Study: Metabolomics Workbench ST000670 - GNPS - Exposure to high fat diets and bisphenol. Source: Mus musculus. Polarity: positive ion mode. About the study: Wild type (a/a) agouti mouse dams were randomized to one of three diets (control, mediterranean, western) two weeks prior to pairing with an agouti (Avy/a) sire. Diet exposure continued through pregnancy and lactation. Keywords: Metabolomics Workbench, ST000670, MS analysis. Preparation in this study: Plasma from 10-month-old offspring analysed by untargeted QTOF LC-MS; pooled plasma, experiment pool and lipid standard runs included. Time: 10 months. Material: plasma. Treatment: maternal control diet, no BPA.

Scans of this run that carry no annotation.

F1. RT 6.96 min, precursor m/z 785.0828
184.073; 100
185.076; 8
299.062; 27
344.977; 5
359.029; 5
415.034; 9
503.106; 9
519.139; 9
536.163; 26

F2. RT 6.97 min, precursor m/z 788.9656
125.000; 4
184.073; 100
185.076; 40
186.077; 17
786.076; 6

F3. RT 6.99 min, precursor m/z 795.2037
184.073; 41
185.076; 5
654.551; 4
786.598; 100
787.598; 27
789.606; 27

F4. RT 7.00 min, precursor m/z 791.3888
184.072; 100
185.076; 49
186.077; 46
187.081; 13
610.571; 9
628.580; 12
629.588; 11
649.515; 7
650.515; 4
788.113; 5
789.606; 29

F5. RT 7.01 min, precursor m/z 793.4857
184.072; 17
185.076; 5
186.077; 5
629.592; 5
651.529; 7
652.535; 62
786.591; 4
790.609; 51
791.527; 9
791.612; 100

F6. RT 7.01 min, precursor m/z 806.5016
184.072; 90
652.535; 17
786.595; 100
791.613; 6
793.560; 19

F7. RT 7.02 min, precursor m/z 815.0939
184.072; 100
185.075; 29
186.077; 14
786.594; 9
806.566; 32
810.597; 9

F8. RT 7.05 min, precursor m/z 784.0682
184.073; 51
341.305; 18
627.532; 100
768.548; 11

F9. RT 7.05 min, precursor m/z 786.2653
125.000; 8
184.072; 100
184.859; 9
184.959; 9
185.064; 8
185.166; 7
524.368; 8
784.079; 28

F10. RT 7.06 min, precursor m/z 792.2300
124.999; 5
184.073; 100
185.076; 24
651.529; 13
787.598; 100

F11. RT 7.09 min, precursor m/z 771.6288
184.073; 31
603.533; 47
628.534; 5
629.543; 7
630.548; 55
744.559; 9
771.629; 100

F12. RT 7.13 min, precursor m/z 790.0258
184.073; 58
185.076; 7
186.077; 5
774.598; 100

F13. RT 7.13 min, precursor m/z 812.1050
125.000; 5
184.073; 100
184.960; 5
185.075; 6
789.608; 5
810.013; 16

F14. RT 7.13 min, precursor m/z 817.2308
184.073; 68
812.614; 100

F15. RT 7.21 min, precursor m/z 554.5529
264.268; 21
265.272; 35
266.275; 17
283.282; 5
518.520; 8
536.531; 100

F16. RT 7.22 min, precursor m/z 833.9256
184.073; 100
311.257; 12
337.273; 14
573.485; 31
591.504; 7
608.521; 17
629.551; 6
650.516; 6
651.531; 34
746.602; 5
774.513; 8
775.520; 46
812.613; 41
813.617; 53
814.616; 9
831.922; 5

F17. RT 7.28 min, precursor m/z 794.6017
184.073; 17
653.548; 39
785.649; 4
794.596; 100

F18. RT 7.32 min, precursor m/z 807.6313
184.072; 18
579.530; 7
624.565; 12
637.553; 75
720.548; 4
748.556; 19
778.572; 23
807.627; 100

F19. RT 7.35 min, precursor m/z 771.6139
184.073; 25
185.076; 2
203.179; 2
294.316; 4
307.299; 3
361.273; 35
392.293; 20
611.537; 13
630.553; 12
734.546; 2
752.557; 46
771.609; 100

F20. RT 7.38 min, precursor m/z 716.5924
184.073; 24
223.050; 5
279.113; 8
280.118; 11
281.121; 6
607.320; 100
716.592; 60

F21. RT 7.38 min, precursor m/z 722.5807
579.532; 9
580.536; 15
581.540; 100
607.319; 4
716.591; 9

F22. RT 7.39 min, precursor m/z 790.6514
184.073; 100
185.076; 35
186.077; 14
772.619; 16
788.087; 8

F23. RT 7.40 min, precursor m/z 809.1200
184.073; 54
655.563; 12
796.617; 100

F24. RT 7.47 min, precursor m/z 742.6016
184.073; 21
589.555; 100
730.573; 44
742.607; 74

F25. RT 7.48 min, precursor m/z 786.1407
184.074; 100
605.549; 18
746.576; 13

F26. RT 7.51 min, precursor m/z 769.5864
184.072; 10
185.075; 2
262.255; 1
342.307; 1
370.356; 1
580.542; 2
610.591; 1
627.570; 2
628.538; 13
628.571; 19
710.506; 1
726.513; 2
769.589; 100

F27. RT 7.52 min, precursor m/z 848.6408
184.073; 16
665.545; 1
769.588; 2
789.536; 1
789.615; 2
790.620; 13
836.614; 1
848.650; 100

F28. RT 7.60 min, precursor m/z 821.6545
184.073; 8
628.601; 3
638.583; 8
749.505; 1
762.575; 18
763.603; 6
790.652; 7
808.579; 32
821.645; 100

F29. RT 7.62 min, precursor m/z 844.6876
184.074; 34
646.615; 4
664.622; 27
682.633; 55
785.544; 9
786.599; 37
838.630; 100

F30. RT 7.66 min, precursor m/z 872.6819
184.073; 18
814.630; 100
872.681; 22

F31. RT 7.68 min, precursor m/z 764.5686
102.127; 11
184.073; 16
185.075; 4
383.139; 7
439.203; 22
495.265; 85
551.327; 79
579.534; 7
607.389; 72
663.453; 100

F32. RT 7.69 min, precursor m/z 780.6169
184.072; 11
389.305; 59
392.292; 24
639.569; 100
764.586; 23

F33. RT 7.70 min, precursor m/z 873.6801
184.073; 24
185.076; 4
759.568; 4
786.598; 9
802.630; 9
814.634; 6
815.634; 96
817.643; 100

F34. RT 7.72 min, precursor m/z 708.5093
339.288; 10
439.201; 3
495.265; 12
551.327; 18
567.565; 3
601.518; 5
607.390; 26
625.512; 6
636.556; 3
643.528; 7
660.552; 10
663.452; 58
685.432; 77
708.511; 100

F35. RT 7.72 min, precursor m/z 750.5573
88.113; 9
580.538; 4
663.450; 8
708.507; 5
721.505; 100
750.556; 67

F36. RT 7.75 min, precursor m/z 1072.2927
184.072; 9
648.624; 19
666.635; 35
804.591; 9
828.550; 11
828.581; 5
828.647; 100
1072.299; 6

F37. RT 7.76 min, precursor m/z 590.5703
133.085; 13
135.079; 3
163.113; 8
165.093; 6
191.107; 3
195.121; 37
219.131; 3
261.199; 4
359.040; 3
429.371; 61
590.569; 100

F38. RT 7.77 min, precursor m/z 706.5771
282.287; 5
565.556; 91
590.570; 7
641.509; 100
641.587; 9
706.570; 83

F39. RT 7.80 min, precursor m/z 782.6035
184.073; 10
641.585; 60
774.635; 23
782.596; 100

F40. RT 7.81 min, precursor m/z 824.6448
184.073; 18
626.581; 6
683.596; 1
750.573; 9
776.589; 1
788.668; 2
809.646; 27
813.681; 6
824.648; 100

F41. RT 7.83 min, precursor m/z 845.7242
184.073; 34
787.666; 93
840.646; 100

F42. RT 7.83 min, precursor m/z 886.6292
184.073; 11
703.559; 7
786.543; 3
787.608; 10
787.664; 57
788.621; 3
827.550; 9
828.646; 8
840.642; 12
845.624; 10
845.713; 11
846.635; 8
886.629; 100

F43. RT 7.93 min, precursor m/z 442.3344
59.052; 22
117.090; 14
175.131; 17
233.174; 18
407.239; 8
425.312; 100
442.339; 98

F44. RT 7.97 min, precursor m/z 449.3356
59.063; 100
149.023; 43
167.033; 7
391.281; 43
436.339; 36
449.336; 60

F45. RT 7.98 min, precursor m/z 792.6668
184.073; 50
185.076; 12
264.268; 31
337.272; 5
586.592; 7
604.607; 4
612.606; 6
756.590; 31
766.651; 100

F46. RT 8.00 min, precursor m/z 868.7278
184.073; 20
810.600; 21
850.665; 100
868.727; 18

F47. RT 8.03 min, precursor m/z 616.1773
313.274; 46
339.290; 49
557.159; 5
577.518; 100
612.558; 18
616.174; 43

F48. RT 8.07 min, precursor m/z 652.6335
265.255; 4
339.289; 100
603.534; 74
638.571; 14
652.632; 7

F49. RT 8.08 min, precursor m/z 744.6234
184.072; 25
333.205; 4
339.286; 4
351.217; 5
369.351; 39
375.215; 3
437.337; 2
603.535; 11
643.517; 4
652.629; 5
653.595; 2
678.569; 2
678.651; 21
701.541; 3
719.536; 2
719.563; 10
736.582; 27
744.621; 100

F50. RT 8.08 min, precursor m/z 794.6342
184.073; 30
617.584; 39
758.570; 100
794.633; 53

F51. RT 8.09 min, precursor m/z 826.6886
184.073; 97
801.681; 100

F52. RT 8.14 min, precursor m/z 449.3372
59.062; 43
149.024; 9
301.141; 7
391.281; 7
413.266; 100
449.337; 17

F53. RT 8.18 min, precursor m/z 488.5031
89.061; 47
107.072; 84
233.186; 14
275.260; 21
289.279; 26
303.283; 32
428.360; 13
471.474; 64
488.508; 100

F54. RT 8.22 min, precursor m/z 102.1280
60.047; 47
60.083; 24
102.129; 100

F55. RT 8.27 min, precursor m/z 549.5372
107.050; 12
149.060; 34
150.063; 13
163.112; 5
167.070; 20
168.074; 7
419.352; 26
420.356; 72
475.413; 14
476.418; 100
532.479; 15

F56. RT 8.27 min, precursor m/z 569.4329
149.060; 28
150.064; 11
163.113; 10
164.118; 4
167.071; 11
419.350; 28
420.355; 82
475.414; 12
476.417; 100
532.484; 11
549.506; 59
569.430; 58

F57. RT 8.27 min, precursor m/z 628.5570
183.174; 4
383.314; 30
411.346; 54
419.352; 12
420.351; 30
439.377; 30
467.409; 34
475.424; 6
476.417; 55
549.506; 33
569.357; 5
569.432; 76
569.495; 3
593.557; 4
628.548; 100

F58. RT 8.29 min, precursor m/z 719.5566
184.073; 2
351.216; 2
369.351; 5
630.583; 2
662.603; 37
662.650; 3
692.475; 4
692.557; 3
692.612; 15
692.664; 46
719.558; 100

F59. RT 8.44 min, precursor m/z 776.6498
184.072; 28
413.267; 6
508.542; 65
635.600; 3
776.643; 100

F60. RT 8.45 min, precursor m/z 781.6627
184.073; 35
508.538; 27
598.489; 6
722.489; 4
776.563; 6
776.647; 100
781.664; 27

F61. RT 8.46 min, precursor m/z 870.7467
184.073; 13
834.676; 6
852.678; 100
870.743; 18

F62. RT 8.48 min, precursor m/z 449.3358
59.062; 50
165.091; 25
175.110; 5
177.090; 7
205.121; 6
219.132; 4
233.154; 4
429.239; 6
429.372; 100
429.405; 18
449.332; 25

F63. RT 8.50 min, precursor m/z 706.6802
59.063; 20
264.268; 6
495.261; 3
551.324; 3
607.392; 2
612.610; 2
630.617; 15
648.623; 3
663.451; 5
680.466; 2
680.662; 39
706.680; 100

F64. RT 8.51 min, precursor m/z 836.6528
184.073; 40
653.602; 8
680.665; 6
695.630; 100
706.680; 27
777.591; 10
828.548; 15
828.681; 87

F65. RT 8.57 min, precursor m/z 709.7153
88.112; 4
604.599; 7
671.553; 16
671.611; 100
709.711; 11

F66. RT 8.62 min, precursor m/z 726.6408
259.243; 4
277.212; 5
295.231; 6
359.225; 4
369.351; 100
616.176; 4
616.194; 4
656.168; 5
663.563; 10
687.582; 7
698.599; 76
698.690; 5
726.635; 59

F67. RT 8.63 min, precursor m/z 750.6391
88.112; 7
282.278; 5
359.216; 4
369.351; 19
698.573; 6
698.609; 9
726.641; 18
726.686; 4
727.557; 30
739.537; 5
739.566; 11
739.632; 100
740.524; 5
750.637; 91

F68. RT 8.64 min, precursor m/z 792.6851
184.073; 17
763.621; 5
782.567; 100
792.674; 9

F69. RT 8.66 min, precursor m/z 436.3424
113.134; 7
149.022; 100
149.105; 5
165.091; 18
167.033; 15
261.149; 7
279.160; 11
369.350; 26
391.283; 81
429.235; 10
429.370; 52
436.339; 54

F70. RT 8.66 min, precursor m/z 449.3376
59.062; 100
149.022; 32
167.034; 9
279.157; 5
369.346; 5
391.282; 42
429.235; 5
429.318; 5
429.371; 39
436.341; 56
449.336; 42

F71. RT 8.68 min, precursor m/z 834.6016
184.073; 14
651.528; 3
806.565; 60
834.599; 100

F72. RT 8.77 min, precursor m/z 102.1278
60.048; 56
60.083; 25
102.129; 100

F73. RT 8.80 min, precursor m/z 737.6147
59.062; 11
359.220; 9
727.562; 100
737.619; 95

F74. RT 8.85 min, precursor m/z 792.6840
88.113; 15
184.074; 15
310.309; 11
385.274; 6
647.631; 7
649.640; 13
788.614; 31
790.547; 5
790.624; 100
792.678; 69
